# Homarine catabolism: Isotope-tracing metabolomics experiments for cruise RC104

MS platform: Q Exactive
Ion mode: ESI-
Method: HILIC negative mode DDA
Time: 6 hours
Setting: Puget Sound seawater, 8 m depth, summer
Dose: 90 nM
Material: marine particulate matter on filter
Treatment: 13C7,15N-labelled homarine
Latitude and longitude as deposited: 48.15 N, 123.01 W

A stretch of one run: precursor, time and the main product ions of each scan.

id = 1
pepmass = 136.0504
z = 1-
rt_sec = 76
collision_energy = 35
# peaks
62.0382/0.182
65.0134/0.285
65.9973/0.318
66.0167/0.173
67.0290/0.220
94.0399/0.258
106.0398/0.312
109.0396/0.343
113.1543/0.191
118.0400/0.365
126.1599/0.167
136.0505/1.000

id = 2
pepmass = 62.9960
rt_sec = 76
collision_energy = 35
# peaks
60.9918/0.005
62.9961/1.000

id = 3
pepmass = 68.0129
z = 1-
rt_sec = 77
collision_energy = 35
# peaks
50.0024/0.347
55.4657/0.011
62.2462/0.012
65.9973/0.027
68.0129/1.000

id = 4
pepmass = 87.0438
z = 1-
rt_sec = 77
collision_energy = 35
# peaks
52.3417/0.039
55.0474/0.036
66.1098/0.039
67.2709/0.037
87.0439/1.000

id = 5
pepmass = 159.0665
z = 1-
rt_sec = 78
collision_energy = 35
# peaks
61.9871/0.088
65.0133/0.376
74.9926/0.060
78.9176/1.000
90.0085/0.102
91.0288/0.080
93.0526/0.141
94.0399/0.043
95.1145/0.044
106.0398/0.226
115.0753/0.091
118.0400/0.202
118.9409/0.458
119.0477/0.116
132.0556/0.410
136.9515/0.084
144.0430/0.060
159.0665/0.411

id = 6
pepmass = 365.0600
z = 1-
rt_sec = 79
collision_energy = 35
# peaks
79.9560/0.035
141.0135/0.023
161.0200/0.079
181.0266/0.181
201.0328/0.193
205.0096/0.046
221.0389/0.161
225.0159/0.067
241.0456/0.125
245.0221/0.049
259.1062/0.027
261.0520/0.047
265.0290/0.072
285.0353/0.070
305.0421/0.102
325.0484/0.172
345.0541/0.196
365.0601/1.000

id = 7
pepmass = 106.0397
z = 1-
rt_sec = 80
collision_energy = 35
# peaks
59.9952/0.006
64.0180/0.116
65.0133/0.158
106.0398/1.000

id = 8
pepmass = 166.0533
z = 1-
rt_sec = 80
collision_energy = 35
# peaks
79.9561/0.492
80.9639/0.039
166.0534/1.000

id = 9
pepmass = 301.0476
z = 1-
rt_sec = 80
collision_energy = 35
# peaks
88.0514/0.010
116.1090/0.008
117.0132/0.013
137.0200/0.054
137.9907/0.009
157.0262/0.118
168.7920/0.009
177.0327/0.080
181.0099/0.032
197.0388/0.062
201.0166/0.021
216.0522/0.067
217.0454/0.015
221.0225/0.032
241.0291/0.067
261.0355/0.140
281.0417/0.187
301.0478/1.000

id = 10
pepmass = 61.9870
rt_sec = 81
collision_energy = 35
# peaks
60.9919/0.007
61.9871/1.000
61.9952/0.401

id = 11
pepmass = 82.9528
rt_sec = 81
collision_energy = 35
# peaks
66.9580/0.059
82.9529/1.000

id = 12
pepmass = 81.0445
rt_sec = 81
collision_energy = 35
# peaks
64.0180/0.052
65.0133/0.183
81.0446/1.000

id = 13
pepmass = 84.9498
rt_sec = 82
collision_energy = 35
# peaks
68.9550/0.054
84.9499/1.000

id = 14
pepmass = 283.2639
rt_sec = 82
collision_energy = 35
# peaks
283.1006/0.010
283.1367/0.005
283.2640/1.000

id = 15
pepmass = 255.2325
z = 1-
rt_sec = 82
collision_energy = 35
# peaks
219.1257/0.005
255.2327/1.000

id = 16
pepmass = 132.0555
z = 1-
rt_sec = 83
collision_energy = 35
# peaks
50.0024/0.054
50.0246/0.044
54.9334/0.045
56.9090/0.044
64.0049/0.042
65.0133/0.118
67.0289/0.600
77.0132/0.088
81.0446/0.209
91.0289/1.000
93.0000/0.120
105.0447/0.344
132.0556/0.699

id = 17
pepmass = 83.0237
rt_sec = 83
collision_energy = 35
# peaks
66.9580/0.560
83.0238/1.000

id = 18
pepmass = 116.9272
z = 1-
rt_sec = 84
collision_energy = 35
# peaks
57.0335/0.006
70.0502/0.006
73.0282/0.015
90.0086/0.024
99.9246/0.215
116.9274/1.000

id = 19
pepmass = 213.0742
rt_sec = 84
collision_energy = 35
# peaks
63.9612/0.101
64.9690/0.219
65.9570/0.005
65.9684/0.013
66.9649/0.008
92.0494/0.029
93.0527/0.035
136.0428/0.026
137.0462/0.018
141.0005/0.041
142.0042/0.045
146.0967/0.008
147.0999/0.077
148.1123/0.016
149.1155/0.119
156.0115/0.014
157.0151/0.026
213.0780/1.000

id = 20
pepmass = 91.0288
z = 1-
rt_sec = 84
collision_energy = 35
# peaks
50.0024/0.176
59.0126/0.014
59.9660/0.027
64.0180/0.049
65.0132/0.020
74.9895/0.219
75.9609/0.027
91.0289/1.000

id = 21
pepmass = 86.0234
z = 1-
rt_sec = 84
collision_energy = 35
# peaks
51.1668/0.092
51.3550/0.099
56.7699/0.127
75.3274/0.113
78.2258/0.104
81.3228/0.119
81.5077/0.113
86.0235/1.000

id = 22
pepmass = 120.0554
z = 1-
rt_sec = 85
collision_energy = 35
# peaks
61.9871/0.034
65.0132/0.037
74.0815/0.018
79.0288/0.044
113.8528/0.018
120.0555/1.000

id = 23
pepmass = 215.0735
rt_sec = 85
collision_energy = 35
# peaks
64.9690/0.008
65.9570/0.099
66.9648/0.223
92.0493/0.033
93.0527/0.036
138.0387/0.023
139.0420/0.013
142.9964/0.043
143.9998/0.056
144.0081/0.043
147.0998/0.082
149.1155/0.134
151.1220/0.007
158.0076/0.021
159.0106/0.024
171.0191/0.012
172.0035/0.008
215.0736/1.000

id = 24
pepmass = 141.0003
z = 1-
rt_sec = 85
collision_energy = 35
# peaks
63.9612/0.506
74.9926/1.000
141.0006/0.351

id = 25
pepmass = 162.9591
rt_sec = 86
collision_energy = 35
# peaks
56.9945/1.000
82.0399/0.032
95.0601/0.022
121.0508/0.222
122.9664/0.404
123.0042/0.036
135.0442/0.026
136.0506/0.042
140.9771/0.313
162.9592/0.096

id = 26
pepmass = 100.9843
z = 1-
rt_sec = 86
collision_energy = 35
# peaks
56.9945/1.000
58.0286/0.378
60.9919/0.506
65.9250/0.136
74.9925/0.279
82.9764/0.153
84.9500/0.259

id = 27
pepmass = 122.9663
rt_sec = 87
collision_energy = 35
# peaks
56.9946/0.341
58.0286/0.164
59.9841/0.119
61.9111/0.045
64.0180/0.109
65.0132/0.068
81.0445/1.000
82.0286/0.241
82.0572/0.054
96.0441/0.068
111.9408/0.047

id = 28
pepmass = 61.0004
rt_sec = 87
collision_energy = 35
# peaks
60.9919/1.000

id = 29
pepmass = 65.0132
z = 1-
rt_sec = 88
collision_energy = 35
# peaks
64.0054/0.026
64.9690/0.015
65.0133/1.000

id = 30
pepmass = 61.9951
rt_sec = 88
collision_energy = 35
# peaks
60.9919/0.005
61.9871/1.000
61.9952/0.394

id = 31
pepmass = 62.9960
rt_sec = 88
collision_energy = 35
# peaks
62.9961/1.000

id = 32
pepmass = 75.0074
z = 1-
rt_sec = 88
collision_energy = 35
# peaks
59.9661/0.220
62.1190/0.036
65.0676/0.040
65.4479/0.042
69.0550/0.039
69.1342/0.050
72.0746/0.042
73.2299/0.044
75.0075/1.000

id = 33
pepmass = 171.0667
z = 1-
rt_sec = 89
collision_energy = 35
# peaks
55.9777/0.055
59.0126/0.081
65.0133/0.399
81.0444/0.079
87.0803/0.063
89.0133/0.215
96.9588/0.461
105.0445/0.243
106.0396/0.071
127.0191/0.129
127.0753/0.175
127.1115/0.083
130.0402/0.189
143.8111/0.068
144.0557/0.532
152.9984/0.178
153.0922/0.064
171.0669/1.000

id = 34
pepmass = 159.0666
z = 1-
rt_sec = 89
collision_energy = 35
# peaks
61.9871/0.095
65.0133/0.281
74.9925/0.082
78.9176/1.000
90.0084/0.076
91.0288/0.088
93.0526/0.117
99.0039/0.335
106.0399/0.209
115.0754/0.082
118.0398/0.169
118.9409/0.364
119.0102/0.550
119.0474/0.088
132.0556/0.271
136.9516/0.077
139.0166/0.363
159.0667/0.362

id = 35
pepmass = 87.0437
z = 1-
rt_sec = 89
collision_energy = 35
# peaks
51.4348/0.035
60.5951/0.043
68.2775/0.034
71.8199/0.038
76.5563/0.034
84.5571/0.035
87.0439/1.000

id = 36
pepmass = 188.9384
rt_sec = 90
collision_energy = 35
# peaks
56.9945/0.906
59.9840/0.174
65.0132/0.024
82.9529/0.226
106.0398/0.031
147.0665/0.040
162.9592/0.047
188.9386/1.000

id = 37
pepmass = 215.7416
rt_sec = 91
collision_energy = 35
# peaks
61.0821/0.064
65.9571/0.122
66.9649/0.207
68.9348/0.088
68.9690/0.143
68.9750/0.061
71.9652/0.083
92.0493/0.074
144.0080/1.000
145.0115/0.082
148.1125/0.114
150.1189/0.082
150.8140/0.077
189.0779/0.079

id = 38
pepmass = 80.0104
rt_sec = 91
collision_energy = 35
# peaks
50.6234/0.516
52.1073/0.594
53.3516/0.545
54.2664/0.441
55.2644/0.559
61.9693/1.000
68.8637/0.549
69.0663/0.596
71.1618/0.532

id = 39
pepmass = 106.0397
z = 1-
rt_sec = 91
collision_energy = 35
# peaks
64.0180/0.116
65.0133/0.156
79.0289/0.010
106.0398/1.000

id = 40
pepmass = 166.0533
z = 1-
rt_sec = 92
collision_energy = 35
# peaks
79.9561/0.487
80.9639/0.032
166.0534/1.000

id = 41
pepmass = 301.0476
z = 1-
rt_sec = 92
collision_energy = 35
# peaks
79.9561/0.017
80.9639/0.029
92.9430/0.012
137.0198/0.043
157.0262/0.105
177.0325/0.065
181.0099/0.034
197.0386/0.063
201.0160/0.014
215.8457/0.107
217.0456/0.020
221.0226/0.044
241.0292/0.072
257.0822/0.016
257.1184/0.040
261.0352/0.140
281.0418/0.185
301.0479/1.000

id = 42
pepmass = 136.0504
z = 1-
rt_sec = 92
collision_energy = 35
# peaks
65.0133/0.340
66.0978/0.262
68.9120/0.256
96.0315/0.298
118.0397/0.592
136.0504/1.000

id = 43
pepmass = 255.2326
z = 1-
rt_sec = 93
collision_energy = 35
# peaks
255.0689/0.010
255.2328/1.000

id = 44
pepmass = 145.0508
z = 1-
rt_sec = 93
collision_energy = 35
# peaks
64.0181/0.090
64.9003/0.089
77.0133/0.122
99.9734/0.075
118.0400/1.000
141.1168/0.083
145.0510/0.402

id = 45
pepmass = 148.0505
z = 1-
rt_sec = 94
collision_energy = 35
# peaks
51.0138/0.171
62.0850/0.208
64.8975/0.209
65.0133/0.564
71.9817/0.209
82.0517/0.177
92.0493/0.646
98.9321/0.253
106.0397/0.297
146.0964/0.797
148.0504/1.000

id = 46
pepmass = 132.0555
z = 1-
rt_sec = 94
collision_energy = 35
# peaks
50.0024/0.055
64.0181/0.101
65.0133/0.151
67.0289/0.714
77.0131/0.054
81.0445/0.264
82.0396/0.038
91.0289/1.000
93.0000/0.050
96.0825/0.036
105.0446/0.284
132.0556/0.957

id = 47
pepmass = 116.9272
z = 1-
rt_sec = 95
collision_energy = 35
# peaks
63.9805/0.007
66.0138/0.007
73.0282/0.027
90.0085/0.048
99.9245/0.211
116.9273/1.000

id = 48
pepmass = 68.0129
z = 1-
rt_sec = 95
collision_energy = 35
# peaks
50.0024/0.398
52.6623/0.014
56.9928/0.011
58.4824/0.014
60.4380/0.012
62.8097/0.012
64.2787/0.014
65.9972/0.041
68.0129/1.000

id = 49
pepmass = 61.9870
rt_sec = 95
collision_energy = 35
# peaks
60.9919/0.008
61.9871/1.000
61.9952/0.423

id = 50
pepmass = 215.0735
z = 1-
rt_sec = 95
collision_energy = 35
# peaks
59.0126/0.012
65.9570/0.118
66.9648/0.220
92.0493/0.027
93.0527/0.035
105.0545/0.041
109.0282/0.018
131.0302/0.013
138.0384/0.024
139.0418/0.013
142.9963/0.034
143.9997/0.047
144.0080/0.050
147.0998/0.083
149.1154/0.139
158.0072/0.015
159.0110/0.026
215.0734/1.000

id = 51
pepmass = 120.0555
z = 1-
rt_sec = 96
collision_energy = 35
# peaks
61.0250/0.022
61.9872/0.033
65.0133/0.027
65.9973/0.029
79.0289/0.040
109.9411/0.019
120.0555/1.000

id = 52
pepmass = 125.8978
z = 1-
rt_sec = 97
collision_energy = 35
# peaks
53.4210/0.016
66.0031/0.025
67.5531/0.017
68.8411/0.020
68.9164/0.020
71.8169/0.020
82.2956/0.021
82.3302/0.016
125.8987/1.000

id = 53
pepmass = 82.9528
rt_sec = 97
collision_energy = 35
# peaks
66.9580/0.057
82.9529/1.000

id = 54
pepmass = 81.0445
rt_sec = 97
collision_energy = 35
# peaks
64.0180/0.054
65.0133/0.186
81.0445/1.000

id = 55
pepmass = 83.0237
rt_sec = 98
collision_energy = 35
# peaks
66.9580/0.628
83.0238/1.000

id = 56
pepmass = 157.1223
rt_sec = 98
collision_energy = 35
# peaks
65.0132/0.024
74.9926/0.013
78.9720/0.019
79.9800/0.029
81.9756/0.005
89.0133/0.008
90.9701/0.068
91.0290/0.009
92.0493/0.096
93.0527/0.217
93.9593/0.006
113.0199/0.005
113.0600/0.006
115.0288/0.021
116.0244/0.006
130.0399/0.070
157.1224/1.000

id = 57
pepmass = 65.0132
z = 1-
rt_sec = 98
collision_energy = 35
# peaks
64.0055/0.021
64.9691/0.011
65.0133/1.000

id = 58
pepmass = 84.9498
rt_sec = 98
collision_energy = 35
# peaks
68.9550/0.051
84.9499/1.000

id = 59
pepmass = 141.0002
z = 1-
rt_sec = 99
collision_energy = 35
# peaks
63.9613/0.416
69.0766/0.057
72.0142/0.071
74.9925/1.000
75.0907/0.064
141.0004/0.437

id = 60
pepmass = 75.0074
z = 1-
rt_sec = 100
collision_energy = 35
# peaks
50.2766/0.035
51.5538/0.037
59.9661/0.192
63.2765/0.043
63.9855/0.033
69.0069/0.042
71.2151/0.040
75.0075/1.000

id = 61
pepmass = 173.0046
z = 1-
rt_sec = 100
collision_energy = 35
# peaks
109.0083/0.022
127.1118/0.082
129.0146/1.000
132.0558/0.047
154.9465/0.115
173.0047/0.135

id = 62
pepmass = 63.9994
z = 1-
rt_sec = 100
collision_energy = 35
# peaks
57.0849/0.030
62.0577/0.029
63.9995/1.000

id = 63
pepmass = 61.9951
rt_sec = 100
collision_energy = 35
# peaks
60.9919/0.006
61.9871/1.000
61.9952/0.426

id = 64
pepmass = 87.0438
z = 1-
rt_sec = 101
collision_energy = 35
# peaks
86.9452/0.038
86.9541/0.164
87.0075/0.039
87.0439/1.000

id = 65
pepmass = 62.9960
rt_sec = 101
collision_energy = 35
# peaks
62.9961/1.000

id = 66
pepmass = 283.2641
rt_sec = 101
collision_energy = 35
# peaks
73.0282/0.005
283.2641/1.000

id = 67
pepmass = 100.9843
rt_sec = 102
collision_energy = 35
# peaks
56.9945/1.000
58.0286/0.295
60.9653/0.154
60.9919/0.629
72.9826/0.185
74.9926/0.350

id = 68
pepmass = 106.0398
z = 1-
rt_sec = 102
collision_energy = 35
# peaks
59.9952/0.005
64.0180/0.121
65.0133/0.163
72.9123/0.006
79.0289/0.009
97.0427/0.005
106.0399/1.000

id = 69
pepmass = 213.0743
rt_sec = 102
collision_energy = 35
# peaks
63.9612/0.097
64.9690/0.206
65.9684/0.015
66.9648/0.006
92.0493/0.025
93.0527/0.034
136.0427/0.023
137.0461/0.015
141.0005/0.035
142.0042/0.041
146.0964/0.009
147.0998/0.070
148.1121/0.017
149.1155/0.118
156.0115/0.016
157.0154/0.018
213.0780/1.000

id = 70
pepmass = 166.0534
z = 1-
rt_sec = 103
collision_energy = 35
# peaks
79.9561/0.492
80.9639/0.038
150.0074/0.016
166.0534/1.000

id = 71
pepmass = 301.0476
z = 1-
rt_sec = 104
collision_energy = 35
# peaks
80.9637/0.041
96.9588/0.051
137.0197/0.066
141.0546/0.047
157.0260/0.129
177.0322/0.090
181.0096/0.035
197.0389/0.064
201.0162/0.030
225.0768/0.040
227.1071/0.051
241.0290/0.051
242.0939/0.038
257.0815/0.029
257.1174/0.044
261.0353/0.206
281.0414/0.178
301.0478/1.000

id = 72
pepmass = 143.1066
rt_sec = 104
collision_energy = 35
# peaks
71.8985/0.013
76.9901/0.032
99.9245/0.065
143.1067/1.000

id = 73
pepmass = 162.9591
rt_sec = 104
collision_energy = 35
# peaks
56.9946/1.000
65.0132/0.027
66.0086/0.026
70.9927/0.022
82.0399/0.068
118.9915/0.092
119.0489/0.037
120.0554/0.033
121.0509/0.310
122.9665/0.417
135.0442/0.044
135.0804/0.054
136.0505/0.073
140.9772/0.264
142.9939/0.042
162.9590/0.083

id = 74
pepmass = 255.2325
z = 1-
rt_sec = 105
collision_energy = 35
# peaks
255.0688/0.006
255.0874/0.005
255.1238/0.006
255.2326/1.000
